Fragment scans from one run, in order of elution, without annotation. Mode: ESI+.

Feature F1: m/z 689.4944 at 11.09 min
191.1738/15% 216.1839/9% 223.0687/9% 241.0655/20% 384.3267/15% 395.3356/13% 398.2723/11% 411.3880/11% 449.0034/12% 459.3020/8% 465.2534/16% 519.3621/5% 531.2621/11% 550.5098/5% 577.3767/29% 578.3717/8% 579.3880/11% 675.5648/10% 686.4925/8% 689.4985/100%

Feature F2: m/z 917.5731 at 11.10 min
199.1478/31% 272.0464/28% 279.2379/24% 309.1628/19% 327.0868/21% 474.1955/16% 478.3146/20% 494.3964/20% 530.2111/28% 533.2552/22% 561.2027/27% 565.2570/19% 577.5162/22% 579.2612/62% 590.3126/17% 595.2149/25% 601.5434/18% 603.5251/34% 603.8920/24% 607.2394/19% 617.5081/16% 621.2590/20% 627.3049/19% 639.2793/100% 640.2958/39% 671.4763/17% 676.3015/28% 723.5616/16% 726.4285/19% 783.6032/32% 784.6085/41% 789.9814/17% 806.5797/19% 816.6224/16% 900.5579/21% 917.5791/70%

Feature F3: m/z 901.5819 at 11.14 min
228.2041/12% 233.2372/9% 395.3132/10% 421.3412/10% 493.3862/10% 515.2427/13% 531.2500/10% 537.2499/17% 559.2371/14% 563.2430/16% 575.2752/14% 577.5051/24% 589.2601/10% 590.2510/9% 590.2952/9% 591.2581/93% 592.2634/100% 593.2626/19% 594.8179/15% 601.5249/10% 603.5360/12% 607.2466/21% 608.2562/16% 609.2567/30% 618.5189/9% 622.2778/21% 623.2823/86% 624.2827/15% 626.2634/13% 706.5403/10% 841.5470/13% 869.5599/10% 872.5703/10% 886.5513/13% 899.5523/10% 901.5715/84%

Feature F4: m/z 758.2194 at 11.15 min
199.1473/6% 221.0854/17% 222.1019/6% 225.0405/20% 239.0936/23% 240.0921/6% 281.0519/34% 282.0614/6% 283.0317/7% 283.0514/6% 285.7753/6% 294.2334/7% 299.0624/100% 300.0561/17% 301.0565/21% 302.0606/6% 341.0126/6% 342.0184/11% 344.9790/8% 345.2482/7% 353.3022/7% 355.0764/14% 359.0297/69% 360.0273/18% 361.0210/12% 380.2731/6% 415.0387/59% 416.0352/15% 417.0332/9% 419.9956/9% 429.0920/11% 431.0798/7% 477.0158/10% 489.0536/9% 503.1140/11% 617.5485/6%

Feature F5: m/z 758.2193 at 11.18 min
221.0853/10% 224.0655/6% 225.0427/13% 227.0415/7% 228.0227/5% 239.0948/32% 240.0996/9% 269.0028/5% 281.0522/50% 282.0466/5% 285.0089/9% 299.0627/100% 300.0616/21% 326.9756/6% 341.0188/34% 342.0161/8% 343.0121/7% 344.9707/7% 345.9738/7% 355.0648/29% 356.0724/10% 357.0681/9% 359.0275/78% 360.0236/22% 361.0280/17% 369.1232/5% 415.0337/64% 416.0336/28% 417.0328/11% 429.0874/26% 430.0977/6% 431.0942/14% 433.0456/7% 474.9930/12% 476.0063/7% 503.1115/14%

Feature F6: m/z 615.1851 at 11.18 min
222.0857/12% 224.0631/17% 239.0918/25% 241.0951/19% 268.0048/16% 268.9955/25% 270.9799/21% 281.0511/14% 282.0487/12% 283.0471/24% 285.0068/41% 286.0105/28% 287.0047/17% 299.0587/35% 300.0534/21% 301.0607/25% 311.0504/13% 328.9628/17% 341.2728/17% 344.0145/14% 345.9646/13% 348.9836/21% 355.0665/51% 356.0669/22% 357.0676/100% 358.0713/27% 359.0720/22% 375.0793/14% 401.9809/23% 402.9822/39% 403.9808/17% 417.0266/12% 418.9964/22% 419.9951/12% 421.0042/14% 613.5286/13%

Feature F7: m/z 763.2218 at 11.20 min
221.0807/32% 225.0464/63% 226.0502/22% 239.0961/22% 240.1028/23% 281.0453/30% 282.0439/46% 283.0467/42% 285.0206/34% 286.0076/25% 299.0574/75% 300.0628/100% 301.0611/95% 302.0625/39% 341.0152/31% 343.0092/42% 344.0273/19% 346.9765/24% 355.0651/45% 356.0704/29% 357.0667/19% 359.0304/84% 360.0303/47% 361.0354/56% 362.0304/19% 375.0893/19% 415.0293/51% 416.0243/19% 417.0376/59% 430.0877/19% 431.0835/34% 432.0833/27% 435.0507/24% 476.0146/21% 505.0995/21% 760.5906/37%

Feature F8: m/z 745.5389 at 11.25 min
247.1319/15% 269.1759/14% 301.3022/11% 313.2687/13% 317.2060/15% 335.2281/15% 336.1878/15% 357.2028/17% 433.3038/100% 434.3165/23% 435.2772/10% 492.3230/11% 523.3151/12% 525.2362/13% 525.4644/9% 573.3967/10% 575.5117/12% 577.3647/12% 594.6466/10% 601.4670/9% 605.4184/12% 617.4361/14% 639.4318/11% 653.5549/9% 657.4415/94% 658.4694/28% 660.9952/10% 662.2157/14% 672.4657/11% 685.4677/13% 692.9727/9% 725.5072/12% 729.5103/14% 743.5741/35% 743.6106/32% 745.5302/12%

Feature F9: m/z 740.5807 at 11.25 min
175.1136/23% 177.1726/17% 178.9601/9% 185.1340/17% 192.0855/12% 203.1742/9% 269.1958/9% 291.2160/9% 339.2824/12% 377.3194/100% 378.0096/5% 378.3320/26% 393.3190/17% 394.3170/21% 433.2971/20% 459.3156/11% 480.3329/11% 553.4618/9% 589.4185/6% 599.5097/22% 601.7788/15% 605.3995/6% 656.4808/8% 703.6029/5% 721.3521/9% 736.7091/5% 737.4959/6% 737.5482/9% 737.5846/9% 738.4964/10%

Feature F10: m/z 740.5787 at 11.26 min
183.1023/11% 189.1179/17% 213.1639/9% 215.1797/18% 247.1328/11% 247.1913/7% 251.1797/32% 265.1964/14% 271.1632/11% 295.2004/8% 307.2636/12% 320.2247/9% 335.2235/7% 360.2764/9% 365.3129/8% 371.2128/9% 377.3201/100% 378.3304/12% 379.3277/18% 385.2028/10% 394.3182/9% 405.3413/7% 409.3222/21% 433.3026/10% 434.2861/7% 438.2238/10% 467.1997/9% 469.3400/7% 481.3952/10% 549.4795/17% 558.4224/11% 594.5532/8% 598.4418/7% 619.4270/9% 645.4905/10% 737.4948/13%

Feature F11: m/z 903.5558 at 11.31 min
429.2650/13% 476.2815/11% 531.2384/15% 532.2429/13% 539.2343/13% 551.2507/14% 565.2560/20% 567.2379/15% 569.2287/29% 581.2780/26% 582.2543/18% 589.2465/14% 591.2531/21% 592.2863/13% 593.2686/21% 608.2601/16% 609.2635/21% 611.2282/20% 623.2725/39% 624.1887/13% 624.2542/11% 625.2663/100% 626.2633/27% 627.2460/46% 630.2485/14% 708.2393/14% 759.6540/12% 761.6055/13% 829.4883/17% 859.6121/12% 860.5900/14% 886.5532/18% 887.5566/18% 901.5443/17% 901.6045/28% 903.5637/89%

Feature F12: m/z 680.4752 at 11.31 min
271.2386/6% 337.2578/6% 391.3915/6% 395.1975/4% 398.3411/3% 439.2044/15% 441.0456/4% 494.5339/3% 495.2614/100% 496.2696/26% 496.4608/4% 497.0916/2% 497.2643/4% 497.2949/7% 519.3311/4% 551.3271/89% 552.3271/28% 553.3239/4% 553.3616/5% 578.9417/4% 583.3490/3% 597.4029/3% 601.4562/4% 607.3859/63% 608.3870/14% 609.4089/7% 619.4648/6% 644.5674/3% 649.3995/4% 663.4443/14% 664.4612/6% 677.4206/2% 678.4395/7%

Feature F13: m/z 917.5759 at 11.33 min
257.1383/9% 309.1903/8% 339.1848/12% 340.2069/10% 477.2444/9% 521.2593/9% 536.2360/8% 551.2639/8% 552.3049/7% 567.2609/9% 567.2821/8% 579.1238/7% 579.2535/37% 580.2705/13% 597.4958/7% 601.5236/10% 603.5168/7% 606.2788/17% 607.2670/20% 608.2476/12% 623.2943/7% 636.1439/7% 638.2763/15% 639.2781/89% 640.2820/44% 641.2977/24% 735.4875/7% 799.5552/14% 882.7500/7% 885.5535/55% 886.5569/45% 886.6132/10% 887.5394/14% 887.6041/11% 915.5838/11% 917.5712/100%

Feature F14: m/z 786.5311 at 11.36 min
291.2625/9% 355.0688/6% 366.3305/9% 439.1977/6% 495.2754/30% 496.2557/6% 497.3540/5% 509.3203/4% 551.3343/58% 552.3289/17% 553.3206/3% 595.5211/6% 604.4638/5% 607.3845/100% 608.3900/34% 609.3935/5% 609.4366/8% 612.7662/5% 625.4208/8% 663.4556/27% 663.5565/6% 664.4446/22% 666.3088/4% 699.4746/6% 762.0798/3% 767.3601/12% 767.8414/5%

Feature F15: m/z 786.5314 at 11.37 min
273.9550/9% 331.2598/13% 439.1954/11% 439.2267/9% 481.2255/6% 495.2590/56% 496.2671/24% 497.2696/7% 507.3910/6% 515.3016/8% 549.8112/3% 551.3264/100% 551.6074/9% 552.3262/28% 553.3405/17% 605.6367/5% 607.3911/73% 608.2410/7% 608.3900/37% 609.4088/14% 663.4420/39% 664.4600/20% 665.3339/4% 665.4583/7% 696.3017/9% 729.6099/4% 737.4132/6% 767.3661/4% 771.6166/6% 783.2112/10%

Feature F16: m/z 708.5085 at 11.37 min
201.0501/10% 221.1974/10% 338.2635/8% 439.2055/4% 495.2632/72% 496.2686/23% 551.3245/97% 551.4324/7% 552.3253/48% 553.3186/5% 579.3421/6% 607.3895/100% 608.3937/80% 609.3907/13% 611.3881/9% 622.4734/6% 647.4285/6% 649.4014/6% 663.4511/32% 664.4458/49% 687.4470/4% 688.4866/8% 690.4180/3% 706.5363/4%

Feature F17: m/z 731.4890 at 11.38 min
213.0863/7% 265.2544/6% 335.2110/21% 429.3702/4% 479.2391/12% 495.2594/6% 496.2759/13% 532.2255/8% 550.8619/10% 551.3401/16% 552.2984/11% 604.3727/6% 607.3923/29% 608.4022/18% 647.3969/9% 647.4310/16% 648.4183/10% 663.4648/17% 664.2982/6% 685.4116/17% 686.4389/69% 687.4459/100% 687.6913/12% 688.4663/14% 691.5267/11% 691.9339/8% 692.4135/13% 693.4295/7% 711.9763/10% 720.3909/6% 727.6877/5% 729.5862/5%

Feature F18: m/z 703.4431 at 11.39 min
196.8539/6% 201.1164/6% 225.0453/7% 262.1478/5% 285.0060/2% 286.0068/7% 299.0602/8% 323.1704/6% 339.9666/8% 355.0716/7% 359.0336/9% 430.0748/7% 495.2568/5% 551.3309/12% 579.5134/6% 591.5626/5% 607.3793/4% 632.5306/5% 668.6127/5% 671.5370/5% 685.2661/6% 685.4360/100% 685.5876/5% 686.4344/30% 687.4239/7% 695.6437/3% 701.4136/6% 703.4392/4%

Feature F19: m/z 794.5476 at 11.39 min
233.1896/6% 233.2244/12% 235.0592/9% 259.1573/8% 359.2106/9% 367.2737/6% 425.4233/6% 440.1988/4% 482.3620/7% 493.3928/38% 494.3840/4% 495.2594/23% 534.9197/10% 551.3317/70% 552.3324/44% 553.3260/13% 577.5231/5% 603.5161/7% 604.5447/7% 607.3934/100% 608.3885/49% 609.3950/10% 609.4614/9% 637.2664/5% 644.4319/9% 663.1298/5% 663.4031/10% 663.4638/33% 664.4598/20% 665.4592/8% 753.5656/8% 773.4363/7% 774.3651/4% 775.3598/7% 792.5278/7% 792.6474/6%

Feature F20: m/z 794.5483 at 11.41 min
271.2578/5% 272.9960/4% 279.1582/5% 297.2543/7% 319.2194/4% 415.0551/5% 440.0291/5% 483.1619/3% 493.3863/28% 494.3797/13% 495.2616/17% 496.2553/4% 551.3206/60% 552.3281/25% 553.3453/5% 553.9402/4% 554.3680/3% 605.8144/4% 607.3887/100% 607.4535/5% 608.3927/31% 609.3997/12% 621.5383/8% 662.9617/5% 663.4518/16% 664.4709/24% 665.4545/10% 686.4601/5% 755.3811/5% 757.3589/6% 778.4995/4% 787.5483/8% 791.5826/4% 791.6661/3% 792.7123/4% 794.5511/5%

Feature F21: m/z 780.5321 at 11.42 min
184.1202/12% 279.2334/16% 297.0916/16% 299.0595/21% 317.2441/19% 356.0724/23% 359.0231/12% 429.1064/17% 471.3004/18% 479.3854/12% 493.3210/16% 493.3817/19% 494.3880/18% 495.2641/61% 496.2710/18% 511.3742/14% 540.6718/11% 551.3296/95% 552.3104/16% 553.3436/15% 554.3354/14% 557.9888/16% 589.5186/15% 607.3956/100% 608.3878/60% 608.4296/12% 609.4067/12% 657.5083/11% 660.2426/13% 663.3873/18% 663.4554/36% 664.4432/24% 681.4745/13% 736.4328/12% 777.6718/15% 778.6015/15%

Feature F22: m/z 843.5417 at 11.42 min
301.2092/2% 319.2243/3% 411.3817/5% 453.3607/2% 455.2941/3% 468.2677/2% 492.2128/5% 503.2436/37% 504.2464/21% 521.1620/4% 521.2607/9% 522.2502/3% 523.2626/5% 523.8065/3% 565.2441/100% 566.2496/33% 567.2446/6% 567.3107/3% 588.0778/4% 663.4520/3% 770.5377/3% 840.6805/3% 843.5361/12%

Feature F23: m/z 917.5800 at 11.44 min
255.0828/7% 259.2068/6% 355.0581/5% 477.2503/10% 493.3894/6% 504.2622/8% 521.2651/5% 552.2772/11% 565.2418/6% 576.2306/6% 577.2448/6% 578.2393/6% 579.2614/40% 580.2588/17% 593.2842/5% 607.2469/34% 608.2574/10% 609.2755/10% 611.2762/7% 635.3129/6% 636.2647/6% 637.2804/6% 639.2844/100% 640.2873/27% 641.2829/10% 799.5541/11% 839.5618/6% 851.0021/6% 858.5467/11% 859.5610/8% 860.5624/7% 885.5540/65% 886.5532/27% 887.5589/24% 915.5508/6% 917.5791/71%

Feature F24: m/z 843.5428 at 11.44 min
96.8725/3% 183.1915/3% 245.0990/3% 290.1417/3% 425.1997/3% 449.2026/3% 453.3459/3% 490.2109/2% 503.2423/46% 504.2426/17% 521.2588/13% 522.2599/4% 533.2850/3% 533.3375/3% 539.3561/3% 551.3153/2% 564.2344/4% 565.2426/100% 566.2449/25% 568.2385/2% 597.4783/2% 756.9987/3% 841.2018/4% 843.5449/4%

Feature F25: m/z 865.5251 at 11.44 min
203.1132/11% 225.0397/12% 301.0636/6% 331.2578/11% 345.1128/9% 353.2818/12% 355.0837/10% 417.2691/6% 429.0920/11% 477.3332/9% 492.3533/5% 493.3896/12% 495.3164/8% 531.2557/7% 543.2313/11% 554.1653/8% 586.2615/10% 587.2263/100% 588.2363/39% 593.3683/7% 605.2315/14% 606.2431/4% 607.2625/7% 608.9985/13% 662.0109/5% 745.4976/16% 755.3910/5% 825.5649/8% 861.6662/5% 861.7170/7% 863.5897/5% 863.7133/7% 865.5300/15%

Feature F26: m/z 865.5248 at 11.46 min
202.1344/6% 272.8932/7% 323.2544/7% 341.0151/5% 351.0747/4% 355.0517/6% 355.0819/12% 373.0922/9% 429.0906/5% 431.0852/4% 445.2685/4% 467.3729/8% 500.2646/4% 509.3710/6% 526.2204/7% 547.3376/5% 553.0024/7% 572.3693/6% 582.3786/7% 587.2300/100% 587.4570/12% 588.2232/23% 589.2332/6% 591.2468/4% 605.2410/5% 606.2224/3% 607.2559/7% 612.2988/5% 665.5213/10% 763.5806/8% 780.0831/5% 845.5084/7% 861.7029/4% 862.5524/6% 865.5255/10%

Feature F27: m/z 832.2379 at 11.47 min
173.0779/8% 207.0277/10% 223.0705/12% 225.0421/14% 226.0379/8% 227.0378/7% 239.0932/29% 240.0913/10% 241.0949/7% 266.9976/8% 281.0530/34% 285.0115/12% 297.0879/10% 299.0631/29% 300.0602/22% 341.0195/11% 343.0164/8% 344.9767/11% 354.1920/8% 355.0700/100% 356.0739/32% 357.0783/19% 359.0254/17% 360.0333/12% 373.0833/17% 401.2802/8% 415.0308/20% 417.0273/12% 418.9981/10% 429.0884/13% 489.0599/8% 490.0592/20% 503.0983/12% 549.0275/7% 673.4106/7% 769.0399/7%

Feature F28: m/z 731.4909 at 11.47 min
194.0565/15% 265.1737/9% 299.1904/12% 320.2377/16% 333.2083/9% 334.2023/5% 375.2935/10% 433.3117/100% 434.3126/38% 435.3035/11% 435.3573/13% 447.3187/11% 450.2689/6% 451.3137/11% 550.2289/9% 551.3383/10% 554.0116/5% 607.3979/9% 674.5981/12% 686.4399/15% 687.4155/15% 688.4255/6% 704.4943/18% 709.6895/5% 711.5392/10% 714.5535/8% 727.5947/9% 729.5404/35% 729.5927/11%

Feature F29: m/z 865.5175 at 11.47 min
223.1170/15% 225.0486/12% 237.0856/8% 298.1073/9% 311.0982/12% 351.1566/5% 357.0808/10% 371.1567/6% 373.0878/14% 499.2530/9% 500.2541/9% 575.2566/9% 587.2275/100% 588.2247/77% 589.2336/18% 598.2710/7% 605.2285/6% 649.3936/9% 740.9384/9% 808.6080/5% 810.5511/8% 830.6569/9% 862.5941/11% 862.6423/10% 863.6211/14% 865.5219/23%

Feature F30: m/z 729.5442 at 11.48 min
187.1481/13% 265.0551/15% 268.2257/14% 283.2620/11% 293.2118/6% 301.2117/12% 308.3312/17% 314.1934/16% 325.1414/12% 335.1782/14% 371.2238/11% 378.3178/11% 428.3787/12% 433.3051/97% 434.3086/85% 436.3094/14% 599.5026/17% 607.3837/13% 608.4068/13% 634.4336/13% 641.4542/9% 654.5174/12% 663.4294/11% 664.6213/19% 671.6038/14% 672.5757/11% 685.4297/100% 686.4392/44% 687.4389/11% 703.4952/9% 711.5350/22% 711.9995/17% 712.5374/18% 727.4763/30% 727.5696/24% 729.5391/93%

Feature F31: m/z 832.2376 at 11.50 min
221.0819/9% 223.0641/8% 225.0443/21% 226.0541/6% 226.0965/4% 239.0949/23% 240.1175/5% 281.0521/13% 285.0093/11% 299.0614/51% 300.0618/14% 301.0542/4% 304.0233/5% 313.1104/8% 355.0692/100% 356.0689/29% 357.0638/9% 358.0639/8% 359.0295/27% 361.0244/5% 373.0812/8% 374.0750/13% 400.9815/12% 402.9926/4% 415.0381/24% 416.0269/14% 417.0378/7% 418.0302/6% 418.9939/11% 429.0809/18% 430.0975/6% 431.0884/7% 489.0607/6% 490.0575/4% 503.1067/6% 504.0879/4%

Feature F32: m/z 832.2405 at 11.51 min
207.0305/6% 221.0825/5% 225.0429/22% 237.1017/5% 239.0944/41% 240.0992/16% 241.0955/11% 268.9666/5% 281.0528/13% 283.0354/5% 285.0089/19% 299.0613/44% 300.0612/20% 301.0533/7% 341.0206/13% 344.9745/6% 355.0698/100% 356.0716/40% 357.0657/11% 359.0281/29% 361.0383/6% 371.1112/5% 373.0793/6% 375.0788/7% 400.9865/6% 415.0362/25% 416.0382/13% 417.0304/6% 418.9948/6% 429.0912/12% 430.0884/17% 489.0504/11% 503.1041/5% 505.1007/4% 577.1364/5% 771.5882/4%

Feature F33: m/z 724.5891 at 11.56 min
187.1489/21% 215.1750/9% 240.1859/10% 245.1906/10% 259.1662/13% 263.1212/12% 263.1786/10% 275.2390/10% 287.2663/8% 299.1040/16% 313.2112/12% 316.1970/11% 333.2121/9% 347.2678/12% 349.1544/8% 377.3177/100% 378.3206/45% 379.3308/10% 389.2099/10% 393.3140/8% 397.4377/8% 427.3569/9% 433.3105/21% 455.2268/8% 522.4766/9% 551.3422/9% 552.3250/12% 608.4921/9% 652.6024/8% 686.4422/16% 686.6819/9% 695.5374/10% 705.4799/11% 705.6277/8% 706.5009/9% 720.6460/9%

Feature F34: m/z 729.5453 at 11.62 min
265.2130/7% 266.1471/7% 309.1121/7% 317.2076/19% 319.2372/7% 331.1813/9% 333.1961/16% 335.2162/12% 336.2201/9% 365.3196/14% 369.2172/11% 391.2935/8% 395.3708/8% 397.3908/14% 402.2623/7% 433.3039/100% 434.3209/30% 435.3347/9% 474.1917/6% 523.3644/8% 563.4684/5% 591.7786/7% 613.3332/5% 639.3670/9% 652.9313/6% 685.4222/7% 686.2773/8% 707.4280/7% 712.5577/12% 725.6639/4% 727.4084/10% 727.4948/18% 727.5277/31% 727.5760/9% 729.5506/35%

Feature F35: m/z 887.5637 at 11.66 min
209.1150/8% 228.0214/7% 265.1286/4% 514.2283/5% 519.2428/4% 519.2796/4% 548.2270/5% 550.2935/5% 552.5607/4% 560.2216/5% 575.2657/4% 591.2545/93% 592.2678/57% 593.2882/29% 594.2675/27% 594.3915/6% 602.7750/5% 607.2509/28% 607.4296/6% 608.2731/15% 609.2668/76% 610.2798/15% 610.5107/6% 611.2595/5% 833.1942/4% 869.5458/8% 869.5931/7% 869.8767/6% 870.5500/9% 870.5958/5% 872.7630/5% 874.4570/4% 884.5581/5% 885.5407/55% 885.6463/6% 887.5604/100%

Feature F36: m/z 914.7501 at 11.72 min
227.1970/12% 251.2431/15% 282.1054/17% 293.1680/14% 377.2333/17% 419.3482/16% 421.2549/18% 481.1857/15% 503.3483/19% 530.2872/12% 531.2312/12% 554.0045/13% 555.2316/28% 559.2159/15% 573.2557/16% 576.2538/17% 591.2534/25% 616.4863/16% 631.2698/17% 632.2599/26% 633.2451/17% 633.6088/12% 637.4636/17% 656.4426/17% 660.5316/16% 671.5164/12% 677.3011/18% 712.5210/12% 783.6053/100% 784.6343/34% 799.6155/12% 813.5940/12% 825.6985/16% 911.5504/16% 912.5924/17% 914.7430/45%

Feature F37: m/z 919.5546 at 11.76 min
209.0775/41% 223.0611/25% 329.2277/49% 418.2422/30% 468.3055/22% 491.4072/37% 501.3508/36% 559.2299/25% 580.2744/29% 588.5081/25% 591.2545/100% 592.2654/83% 595.2567/24% 606.2764/27% 609.2663/25% 621.2785/24% 638.2737/42% 639.2728/41% 640.2484/28% 644.4022/33% 645.2424/31% 677.2822/77% 679.3149/48% 784.6082/24% 784.6578/28% 785.5958/61% 814.9357/45% 847.5247/25% 858.5697/42% 862.5269/24% 885.5479/33% 901.5195/25% 901.6364/34% 903.5333/25% 915.5991/26% 917.6141/39%

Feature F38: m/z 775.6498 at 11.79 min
223.0672/11% 267.2578/20% 303.0146/11% 341.0148/8% 342.0123/11% 355.0674/19% 357.0728/11% 359.0237/6% 371.0995/6% 373.1047/16% 376.3026/11% 377.3105/14% 480.3808/10% 494.3845/9% 588.2621/9% 595.4715/5% 649.4214/11% 707.6217/5% 712.5305/10% 772.6358/9% 773.5807/6% 775.6441/100%

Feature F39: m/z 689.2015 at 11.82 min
223.0608/13% 225.0418/35% 226.0474/16% 227.0376/31% 239.0932/44% 240.0908/18% 241.0881/31% 268.9907/23% 285.0022/16% 286.0318/14% 287.0092/15% 299.0645/27% 301.0626/24% 341.0205/31% 342.0179/16% 343.0156/45% 355.0740/18% 356.0672/18% 357.0638/50% 358.0676/28% 359.0255/71% 360.0298/75% 361.0244/100% 362.0223/32% 418.9919/14% 420.9839/13% 430.0823/28% 431.0853/23% 432.0780/14% 433.0828/14% 476.9991/14% 685.4207/14% 686.4304/29% 687.1381/16% 687.4299/15% 687.5729/13%

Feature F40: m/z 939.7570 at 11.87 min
256.0455/11% 269.1050/11% 341.0137/13% 586.3867/7% 587.3710/13% 599.3819/13% 600.3921/15% 602.2029/7% 602.5279/8% 625.5549/10% 626.2261/8% 626.5225/12% 628.4218/9% 652.4429/8% 655.4636/8% 657.5114/8% 659.2641/10% 661.2914/8% 661.3519/7% 675.4214/8% 697.5455/7% 752.5470/7% 753.5645/8% 797.6127/10% 807.5957/10% 809.6236/100% 810.6244/33% 811.6214/30% 837.4787/8% 881.8719/12% 894.6923/10% 898.5298/9% 920.7515/14% 921.7480/15% 937.6260/12% 939.7673/15%

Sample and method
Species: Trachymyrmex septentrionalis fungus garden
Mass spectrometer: maXis
Study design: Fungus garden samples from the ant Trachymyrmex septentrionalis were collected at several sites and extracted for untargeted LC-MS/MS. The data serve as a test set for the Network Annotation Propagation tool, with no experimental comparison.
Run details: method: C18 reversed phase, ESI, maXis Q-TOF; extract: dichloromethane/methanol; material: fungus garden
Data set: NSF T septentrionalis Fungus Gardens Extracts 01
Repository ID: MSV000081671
